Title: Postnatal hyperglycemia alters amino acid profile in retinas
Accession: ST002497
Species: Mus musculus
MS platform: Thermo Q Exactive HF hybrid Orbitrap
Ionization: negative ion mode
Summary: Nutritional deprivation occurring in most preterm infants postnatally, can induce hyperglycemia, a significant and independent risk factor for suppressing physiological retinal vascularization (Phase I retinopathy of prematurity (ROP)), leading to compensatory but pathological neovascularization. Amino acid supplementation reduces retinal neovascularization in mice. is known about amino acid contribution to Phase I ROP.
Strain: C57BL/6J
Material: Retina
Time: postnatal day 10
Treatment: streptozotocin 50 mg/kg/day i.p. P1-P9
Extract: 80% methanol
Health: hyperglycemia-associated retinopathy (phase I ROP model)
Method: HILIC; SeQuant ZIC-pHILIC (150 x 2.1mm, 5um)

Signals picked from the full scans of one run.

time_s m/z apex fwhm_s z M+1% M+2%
997 156.942 1.7e5 98 - - -
1016 191.019 3.9e6 26 1 6 1
1020 159.526 1.6e6 14 2 11 -
1020 240.051 6.6e5 17 1 10 1
1020 216.051 4.4e5 14 1 8 -
1020 110.024 3.4e5 15 1 5 -
1020 418.039 2.0e5 14 1 14 4
1022 320.062 2.4e7 17 1 12 2
1022 302.051 3.9e6 17 1 11 2
1022 641.132 8.6e5 11 1 22 6
1022 342.044 6.6e5 21 1 11 2
1022 663.114 2.4e5 14 1 25 8
1022 111.008 2.3e5 22 1 6 2
1022 418.030 1.7e5 14 1 11 3
1027 364.026 1.8e5 25 - - -
1055 131.081 2.0e5 25 1 6 -
1078 96.959 2.3e5 68 - - -
1096 116.927 2.2e5 79 - - -
1132 106.040 1.8e5 10 - - -
1151 145.097 3.2e6 20 1 6 -
1153 153.111 2.6e5 19 - - -
1153 238.891 1.7e5 20 - - -
1154 96.959 2.3e5 203 - - -
1163 318.858 1.9e5 18 - - -
1201 172.957 7.8e5 338 - - -
1210 173.103 2.3e6 27 1 6 -
1210 195.086 2.5e5 27 1 6 -
1210 131.081 2.1e5 24 1 5 -
1211 183.112 5.7e5 27 - - -
1241 116.927 1.7e5 170 - - -
1277 156.942 2.6e5 280 - - -
1285 90.970 6.5e5 564 - - -
1357 222.914 1.6e5 222 - - -
1466 101.003 2.1e5 16 - - -
1466 100.966 2.0e5 7 - - -
1466 824.726 1.7e5 39 - - -
1470 96.987 8.7e5 28 - - -
1470 250.939 4.1e5 22 - - -
1470 100.966 2.1e5 9 - - -
1470 228.957 1.8e5 30 - - -
1471 80.011 2.3e6 30 1 2 -
1471 272.921 1.3e6 22 1 4 -
1473 162.959 1.8e7 25 1 1 1
1473 122.966 7.2e6 28 1 1 -
1473 268.924 1.8e6 20 1 2 2
1473 124.000 4.9e5 25 - - -
1473 202.952 2.1e5 21 - - -
1473 546.825 1.9e5 17 1 7 -
1474 100.984 1.9e7 36 1 0 1
1474 228.931 1.2e7 22 1 2 1
1474 188.938 9.7e6 25 1 2 1
1474 166.956 7.8e6 28 - - -
1474 144.974 6.6e6 34 - - -
1474 184.967 5.1e6 30 1 2 -
1474 294.903 4.7e6 21 1 3 2
1474 334.896 3.6e6 18 1 3 3
1474 400.867 2.8e6 18 1 4 2
1474 206.949 1.3e6 22 1 3 -
1474 140.977 1.3e6 29 1 1 -
1474 347.885 8.0e5 30 1 5 -
1474 440.860 6.5e5 16 - - -
1474 356.904 5.3e5 20 1 5 3
1474 145.982 5.2e5 24 1 4 -
1474 506.832 4.3e5 18 - - -
1474 312.914 4.2e5 18 - - -
1474 440.886 3.3e5 18 - - -
1474 484.850 3.0e5 18 1 7 4
1474 101.988 1.9e5 33 - - -
1474 100.000 1.6e5 25 - - -
1475 367.882 6.0e5 37 1 6 -
1475 612.797 2.9e5 31 1 11 -
1475 378.886 2.7e5 18 - - -
1475 162.921 1.6e5 14 - - -
1479 101.003 1.9e5 10 - - -
1485 100.966 1.8e5 13 - - -
1495 244.905 2.8e5 15 1 2 7
1496 204.912 7.1e5 17 1 2 6
1498 178.933 1.9e5 17 - - -
1501 200.941 1.7e5 30 - - -
1502 182.930 7.5e5 35 - - -
1502 138.940 5.9e5 31 - - -
1516 220.886 1.0e6 42 1 2 15
1519 276.853 3.2e5 32 - - -
1519 116.981 1.7e5 23 - - -
1522 260.905 1.8e6 27 1 3 14
1522 177.930 7.7e5 25 - - -
1522 119.000 4.5e5 25 1 4 -
1522 320.843 2.0e5 34 - - -
1523 160.948 1.4e7 35 1 2 7
1523 139.974 9.3e6 32 1 3 7
1523 95.984 4.0e6 35 1 2 -
1523 216.915 5.0e5 24 1 2 13
1525 116.958 1.7e7 36 - - -
1525 236.861 1.0e7 24 1 2 20
1525 198.904 7.8e6 27 1 2 14
1525 154.914 2.4e6 29 1 1 14
1525 336.817 2.2e6 21 1 3 28
1525 298.861 1.7e6 24 1 4 21
1525 292.827 1.3e6 21 1 2 25
1525 118.956 1.3e6 36 1 1 -
1525 436.773 8.4e5 20 1 5 35
1525 398.817 8.4e5 21 1 5 28
1525 374.773 6.7e5 21 1 4 33
1525 360.862 3.0e5 24 - - -
1525 254.871 2.6e5 20 - - -
1525 498.774 2.5e5 17 - - -
1525 536.730 2.1e5 20 1 8 41
1525 430.739 1.7e5 20 1 6 40
1525 474.729 1.6e5 20 1 7 46
1527 72.968 1.7e6 33 - - -
1527 97.983 2.5e5 36 - - -
1531 117.962 1.6e5 36 - - -
1533 172.916 1.9e5 51 - - -
1569 204.912 1.9e5 41 - - -
